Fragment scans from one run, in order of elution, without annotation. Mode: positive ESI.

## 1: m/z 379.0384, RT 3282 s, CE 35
- (310.981,100.0)
- (309.997,32.9)

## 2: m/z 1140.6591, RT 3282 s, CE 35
- (1122.662,30.0)
- (1121.677,37.5)
- (1112.609,2.0)
- (1111.634,3.1)
- (1082.617,66.9)
- (1081.689,100.0)
- (1054.620,2.6)
- (1053.567,2.3)
- (1011.655,3.0)
- (1010.630,4.3)

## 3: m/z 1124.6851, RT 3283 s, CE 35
- (1106.616,25.4)
- (1105.640,23.9)
- (1096.607,2.9)
- (1095.630,3.8)
- (1066.650,90.6)
- (1065.658,100.0)
- (1038.698,3.2)
- (1037.643,3.5)
- (995.695,5.6)
- (994.579,7.3)
- (864.608,2.2)
- (863.473,2.3)

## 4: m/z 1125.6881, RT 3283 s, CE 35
- (1107.664,19.3)
- (1106.659,25.8)
- (1097.774,3.5)
- (1096.647,4.1)
- (1067.658,80.3)
- (1066.675,100.0)
- (1065.962,13.1)
- (1039.705,3.2)
- (1038.606,3.5)
- (996.732,5.2)
- (995.685,6.3)
- (994.963,2.6)
- (865.593,2.0)
- (864.431,2.5)

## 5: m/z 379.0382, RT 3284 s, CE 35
- (311.020,100.0)
- (310.132,44.3)

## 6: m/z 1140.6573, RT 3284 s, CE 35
- (1122.663,40.8)
- (1121.676,25.7)
- (1112.751,2.9)
- (1082.635,100.0)
- (1081.612,71.0)
- (1054.557,2.5)
- (1053.563,2.1)
- (1011.556,3.5)
- (1010.564,2.1)

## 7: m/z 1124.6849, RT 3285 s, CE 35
- (1106.652,28.2)
- (1105.669,12.4)
- (1096.733,3.9)
- (1066.627,100.0)
- (1065.668,61.4)
- (1038.645,4.3)
- (1037.619,2.1)
- (995.667,7.8)
- (994.511,5.3)
- (864.573,2.3)
- (863.494,2.4)

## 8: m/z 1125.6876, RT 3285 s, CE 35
- (1107.688,10.4)
- (1106.646,23.1)
- (1096.680,3.5)
- (1067.634,37.6)
- (1066.614,100.0)
- (1038.646,3.2)
- (996.626,2.5)
- (995.677,6.2)
- (864.574,2.0)

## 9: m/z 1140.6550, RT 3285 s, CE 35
- (1122.636,41.1)
- (1121.613,27.3)
- (1112.697,3.0)
- (1111.679,2.8)
- (1082.628,100.0)
- (1081.646,71.9)
- (1054.680,3.2)
- (1053.599,2.4)
- (1011.569,4.2)
- (1010.561,2.8)

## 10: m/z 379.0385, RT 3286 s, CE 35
- (311.000,100.0)
- (309.966,28.0)

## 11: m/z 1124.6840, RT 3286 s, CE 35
- (1106.627,26.6)
- (1105.653,18.9)
- (1096.683,3.9)
- (1095.607,3.0)
- (1066.619,100.0)
- (1065.591,85.6)
- (1038.679,3.9)
- (1037.723,2.8)
- (995.596,6.4)
- (994.494,5.7)
- (864.516,2.3)
- (863.384,2.1)

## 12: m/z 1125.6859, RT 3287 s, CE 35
- (1107.662,17.2)
- (1106.633,26.4)
- (1097.680,2.9)
- (1096.595,4.2)
- (1067.607,59.7)
- (1066.699,100.0)
- (1066.080,16.7)
- (1039.683,2.3)
- (1038.702,3.1)
- (996.643,5.0)
- (995.696,8.1)
- (864.513,2.4)

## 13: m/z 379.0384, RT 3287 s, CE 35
- (310.975,100.0)
- (310.006,28.3)

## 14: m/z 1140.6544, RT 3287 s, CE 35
- (1122.621,39.5)
- (1121.680,30.7)
- (1112.721,2.6)
- (1111.567,2.5)
- (1082.626,100.0)
- (1081.647,90.1)
- (1054.592,2.6)
- (1011.697,3.7)
- (1010.626,4.3)

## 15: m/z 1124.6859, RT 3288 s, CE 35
- (1106.649,22.2)
- (1105.688,21.8)
- (1096.756,3.8)
- (1095.625,2.8)
- (1066.610,100.0)
- (1065.655,92.7)
- (1038.667,4.4)
- (1037.560,2.8)
- (995.608,7.5)
- (994.630,6.9)
- (863.495,2.4)

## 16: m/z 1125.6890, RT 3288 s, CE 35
- (1107.640,27.2)
- (1106.587,16.7)
- (1097.610,5.0)
- (1096.684,2.3)
- (1067.607,100.0)
- (1066.584,76.7)
- (1039.720,4.2)
- (1038.653,2.1)
- (996.632,5.7)
- (995.705,6.0)
- (865.413,2.1)
- (864.372,2.4)

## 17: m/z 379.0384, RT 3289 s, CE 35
- (310.967,100.0)
- (309.980,33.4)

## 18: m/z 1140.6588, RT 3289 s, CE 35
- (1122.638,40.9)
- (1121.632,24.2)
- (1112.653,2.5)
- (1082.620,100.0)
- (1081.604,64.6)
- (1054.728,2.9)
- (1053.767,2.2)
- (1011.614,4.7)
- (1010.506,2.4)

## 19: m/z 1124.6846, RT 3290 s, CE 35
- (1106.680,22.0)
- (1105.787,21.1)
- (1096.630,4.0)
- (1095.570,2.6)
- (1066.626,100.0)
- (1065.615,74.5)
- (1038.708,3.5)
- (1037.715,2.7)
- (995.623,7.0)
- (994.583,6.2)

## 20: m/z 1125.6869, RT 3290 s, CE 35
- (1107.662,20.3)
- (1106.666,24.4)
- (1097.736,3.0)
- (1096.570,3.1)
- (1067.647,75.7)
- (1066.687,100.0)
- (1065.966,13.5)
- (1039.649,3.0)
- (1038.684,3.9)
- (996.605,5.3)
- (995.630,8.6)
- (864.453,2.5)

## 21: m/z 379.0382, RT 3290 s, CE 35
- (310.995,100.0)
- (309.989,34.7)

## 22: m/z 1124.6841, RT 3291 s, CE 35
- (1106.641,21.4)
- (1105.648,24.5)
- (1096.739,3.0)
- (1095.679,3.8)
- (1066.649,87.9)
- (1065.641,100.0)
- (1038.724,3.9)
- (1037.673,3.0)
- (995.611,4.7)
- (994.625,8.9)
- (898.456,2.0)

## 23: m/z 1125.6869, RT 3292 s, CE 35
- (1107.674,24.1)
- (1106.689,17.9)
- (1097.781,3.8)
- (1096.795,3.3)
- (1067.625,100.0)
- (1066.660,77.2)
- (1065.965,11.8)
- (1039.780,4.1)
- (1038.914,2.4)
- (996.573,6.1)
- (995.594,6.2)
- (864.595,3.0)

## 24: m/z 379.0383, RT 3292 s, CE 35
- (310.976,100.0)
- (309.963,31.8)

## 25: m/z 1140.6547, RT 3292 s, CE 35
- (1122.629,46.5)
- (1121.630,31.8)
- (1112.714,4.1)
- (1111.671,2.3)
- (1082.665,100.0)
- (1081.801,92.2)
- (1054.681,4.0)
- (1011.677,4.8)
- (1010.602,3.8)

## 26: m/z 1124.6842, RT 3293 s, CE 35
- (1106.629,25.0)
- (1105.689,19.8)
- (1096.600,3.4)
- (1095.557,2.3)
- (1066.653,100.0)
- (1065.681,78.4)
- (1065.074,4.8)
- (1038.642,4.1)
- (1037.697,3.9)
- (995.656,6.5)
- (994.618,6.6)
- (863.575,2.3)

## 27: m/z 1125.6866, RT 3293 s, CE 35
- (1107.664,25.2)
- (1106.679,17.7)
- (1097.688,2.6)
- (1096.852,2.9)
- (1067.666,100.0)
- (1066.589,93.0)
- (1039.647,3.0)
- (1038.651,3.7)
- (996.566,6.7)
- (995.564,5.3)

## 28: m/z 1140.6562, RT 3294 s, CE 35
- (1122.645,41.6)
- (1121.681,31.3)
- (1112.612,3.2)
- (1111.614,2.2)
- (1082.604,100.0)
- (1081.644,79.8)
- (1054.635,2.7)
- (1053.592,2.4)
- (1011.563,3.3)
- (1010.640,4.5)

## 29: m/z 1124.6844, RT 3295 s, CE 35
- (1106.649,26.3)
- (1105.694,20.5)
- (1096.677,4.0)
- (1095.673,3.0)
- (1066.634,100.0)
- (1065.673,90.1)
- (1038.619,4.1)
- (1037.643,3.4)
- (995.626,7.1)
- (994.557,5.5)
- (863.567,2.1)

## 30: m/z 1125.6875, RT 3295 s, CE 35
- (1107.669,25.3)
- (1106.626,22.9)
- (1097.652,4.3)
- (1096.601,3.8)
- (1067.631,96.3)
- (1066.591,100.0)
- (1039.684,3.7)
- (1038.733,4.2)
- (996.609,6.6)
- (995.625,6.3)
- (864.486,2.2)

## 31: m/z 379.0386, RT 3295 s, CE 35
- (310.930,100.0)
- (309.932,32.0)

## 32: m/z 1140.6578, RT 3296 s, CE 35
- (1122.624,39.9)
- (1121.623,34.6)
- (1112.649,2.7)
- (1111.620,3.2)
- (1082.620,96.2)
- (1081.605,100.0)
- (1054.558,2.7)
- (1011.634,2.9)
- (1010.526,4.6)

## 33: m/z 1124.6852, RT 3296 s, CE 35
- (1106.686,22.3)
- (1105.754,24.2)
- (1096.699,3.3)
- (1095.747,3.1)
- (1066.663,93.0)
- (1065.652,100.0)
- (1038.735,3.9)
- (1037.729,2.8)
- (995.680,6.8)
- (994.534,7.7)
- (863.482,2.2)

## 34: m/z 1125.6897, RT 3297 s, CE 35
- (1107.703,25.6)
- (1106.644,18.7)
- (1097.758,4.3)
- (1096.672,2.4)
- (1067.652,100.0)
- (1066.619,84.2)
- (1039.677,3.8)
- (1038.751,2.5)
- (996.662,6.9)
- (995.649,4.8)
- (865.546,2.4)

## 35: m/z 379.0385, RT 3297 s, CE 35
- (310.965,100.0)
- (309.994,34.7)

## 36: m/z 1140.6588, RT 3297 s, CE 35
- (1122.667,36.6)
- (1121.670,34.4)
- (1112.625,2.2)
- (1111.650,2.8)
- (1082.639,90.9)
- (1081.665,100.0)
- (1054.605,3.0)
- (1053.604,2.4)
- (1011.568,3.7)
- (1010.574,4.3)

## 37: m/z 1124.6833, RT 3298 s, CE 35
- (1106.633,25.4)
- (1105.639,15.5)
- (1096.750,4.0)
- (1095.566,3.2)
- (1066.663,100.0)
- (1065.683,74.6)
- (1038.735,4.0)
- (1037.660,3.0)
- (995.629,7.2)
- (994.558,5.7)
- (899.634,2.0)
- (864.517,2.4)

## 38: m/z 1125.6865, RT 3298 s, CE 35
- (1107.683,34.3)
- (1106.696,20.7)
- (1097.735,4.6)
- (1096.587,3.8)
- (1067.716,100.0)
- (1066.913,94.7)
- (1066.164,17.3)
- (1063.706,2.5)
- (1039.743,3.0)
- (1038.756,3.4)
- (996.639,8.7)
- (995.598,6.8)
- (900.613,2.0)
- (865.450,2.2)
- (864.546,2.2)

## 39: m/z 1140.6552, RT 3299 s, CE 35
- (1122.643,36.4)
- (1121.595,35.1)
- (1112.748,3.6)
- (1082.646,87.7)
- (1081.653,100.0)
- (1054.620,2.3)
- (1053.646,2.5)
- (1011.570,3.8)
- (1010.594,3.3)

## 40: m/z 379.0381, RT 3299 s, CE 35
- (310.970,100.0)
- (309.986,29.5)

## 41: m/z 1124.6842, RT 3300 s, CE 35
- (1106.668,27.2)
- (1105.661,16.6)
- (1096.633,3.7)
- (1095.635,2.9)
- (1067.671,2.1)
- (1066.667,100.0)
- (1065.684,72.2)
- (1038.659,3.2)
- (1037.587,3.0)
- (995.622,7.5)
- (994.583,5.8)
- (864.626,2.6)
- (863.508,2.3)

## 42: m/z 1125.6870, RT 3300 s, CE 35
- (1107.735,26.6)
- (1106.681,23.3)
- (1097.699,4.0)
- (1096.635,3.9)
- (1067.636,90.9)
- (1066.694,100.0)
- (1065.940,11.5)
- (1039.725,3.3)
- (1038.820,3.4)
- (996.603,7.2)
- (995.651,7.3)
- (864.477,2.0)

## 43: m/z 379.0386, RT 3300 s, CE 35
- (311.023,100.0)
- (310.103,37.3)

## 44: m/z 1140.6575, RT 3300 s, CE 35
- (1122.644,44.3)
- (1121.638,32.1)
- (1112.694,2.9)
- (1111.624,2.1)
- (1082.658,100.0)
- (1081.672,96.1)
- (1054.606,2.3)
- (1053.650,2.2)
- (1011.679,4.3)
- (1010.722,4.6)

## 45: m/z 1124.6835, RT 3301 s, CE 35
- (1106.678,26.1)
- (1105.683,24.0)
- (1096.765,3.4)
- (1095.728,3.4)
- (1066.643,96.4)
- (1065.677,100.0)
- (1038.687,2.8)
- (1037.697,4.0)
- (995.701,7.7)
- (994.651,8.0)
- (864.577,2.2)
- (863.533,3.1)

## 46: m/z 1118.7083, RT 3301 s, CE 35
- (1063.683,78.5)
- (999.471,100.0)
- (921.463,23.1)
- (909.210,53.5)
- (514.166,23.2)

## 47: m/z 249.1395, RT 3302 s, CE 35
- (232.201,14.9)
- (221.010,23.3)
- (220.049,100.0)
- (218.119,3.5)
- (212.128,7.4)
- (208.058,5.0)
- (206.982,18.3)
- (205.035,11.8)
- (183.905,4.7)
- (86.071,6.1)

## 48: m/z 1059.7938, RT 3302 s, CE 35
- (1031.501,74.5)
- (1015.414,44.6)
- (891.678,76.7)
- (861.727,44.9)
- (849.304,65.9)
- (835.552,51.0)
- (815.453,57.4)
- (680.529,100.0)

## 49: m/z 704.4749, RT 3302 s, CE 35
- (695.812,69.2)
- (686.470,11.8)
- (636.128,13.0)
- (622.258,100.0)
- (607.901,15.6)
- (591.260,11.2)
- (574.503,6.9)
- (366.040,23.0)
- (280.991,57.5)

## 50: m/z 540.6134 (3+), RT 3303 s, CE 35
- (985.267,19.8)
- (941.550,13.5)
- (808.361,10.6)
- (736.708,100.0)
- (626.483,13.7)
- (567.364,6.8)
- (523.337,15.6)
- (512.234,13.7)
- (491.656,17.4)
- (490.139,41.1)
- (475.460,24.8)
- (464.375,7.4)
- (451.387,10.0)
- (436.344,10.0)
- (427.348,14.0)
- (366.070,8.0)
- (351.403,16.3)
- (205.148,14.9)

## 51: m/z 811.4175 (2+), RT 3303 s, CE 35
- (1222.590,5.0)
- (1165.582,12.6)
- (1164.524,13.3)
- (1066.554,5.4)
- (1065.562,7.0)
- (801.717,5.2)
- (793.618,7.5)
- (789.034,5.1)
- (788.122,19.9)
- (737.459,17.6)
- (736.585,100.0)
- (727.731,5.6)
- (722.703,12.3)
- (681.114,8.5)
- (680.417,26.0)
- (679.781,23.5)
- (666.519,6.6)
- (665.905,6.8)

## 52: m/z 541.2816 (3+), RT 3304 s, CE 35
- (737.443,7.9)
- (736.759,100.0)
- (680.254,3.6)
- (583.043,2.2)
- (525.827,5.4)
- (509.796,9.1)
- (498.019,4.4)
- (491.577,14.0)

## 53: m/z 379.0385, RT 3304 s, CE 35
- (311.011,100.0)
- (310.003,30.8)

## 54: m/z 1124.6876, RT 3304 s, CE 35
- (1106.630,23.4)
- (1105.628,24.2)
- (1096.717,3.1)
- (1095.640,3.4)
- (1066.626,87.3)
- (1065.676,100.0)
- (1038.686,3.8)
- (1037.707,3.4)
- (995.669,6.8)
- (994.591,7.5)
- (898.659,2.1)
- (863.529,2.3)

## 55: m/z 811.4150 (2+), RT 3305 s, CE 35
- (1222.574,6.6)
- (1221.695,7.4)
- (1166.576,8.5)
- (1165.588,17.9)
- (1164.555,16.5)
- (1066.404,6.6)
- (1065.411,6.4)
- (793.624,10.6)
- (789.021,9.1)
- (788.153,18.8)
- (737.008,100.0)
- (736.326,46.7)
- (728.080,6.7)
- (722.656,13.0)
- (680.567,43.2)
- (679.827,31.7)
- (667.083,6.0)
- (666.217,16.3)

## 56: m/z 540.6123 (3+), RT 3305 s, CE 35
- (737.588,2.8)
- (736.627,100.0)
- (680.153,6.9)
- (525.607,7.1)
- (509.712,7.5)
- (497.805,3.8)
- (491.331,14.0)

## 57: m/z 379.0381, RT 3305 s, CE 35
- (310.903,100.0)
- (309.923,29.5)

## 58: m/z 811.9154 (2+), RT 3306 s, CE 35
- (1222.488,6.5)
- (1166.646,5.7)
- (1165.602,13.6)
- (1164.646,6.7)
- (1066.532,5.2)
- (802.166,7.0)
- (793.894,7.5)
- (789.017,9.1)
- (788.272,11.3)
- (737.883,6.9)
- (736.968,100.0)
- (728.099,4.1)
- (723.607,4.7)
- (722.789,7.2)
- (681.068,12.3)
- (680.311,35.9)
- (667.044,4.9)
- (666.218,10.1)

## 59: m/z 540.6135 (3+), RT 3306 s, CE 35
- (736.131,46.7)
- (719.695,18.9)
- (582.309,26.0)
- (529.010,100.0)
- (524.112,18.8)
- (522.283,21.8)
- (511.357,12.9)
- (510.474,23.0)
- (498.853,18.8)
- (482.968,84.4)
- (477.452,41.7)
- (468.841,10.9)
- (464.304,23.8)
- (404.946,53.7)
- (378.467,20.8)
- (196.150,38.0)
- (165.239,11.9)

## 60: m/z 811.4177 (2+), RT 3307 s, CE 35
- (1222.656,6.0)
- (1221.684,5.7)
- (1166.640,5.1)
- (1165.520,16.4)
- (1164.529,12.6)
- (1066.488,5.9)
- (1065.522,6.9)
- (801.723,4.6)
- (793.479,9.9)
- (788.614,19.8)
- (787.877,7.3)
- (736.973,100.0)
- (736.263,29.1)
- (727.824,4.4)
- (722.828,16.0)
- (680.469,42.8)
- (679.773,19.0)
- (666.072,16.4)

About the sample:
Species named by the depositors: Brassica oleracea var. capitata
Acquired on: LTQ-FT (Thermo Fisher Scientific)
Sample: cultivar: Kanroku; tissue: leaf; organism: Brassica oleracea var. capitata
Dataset: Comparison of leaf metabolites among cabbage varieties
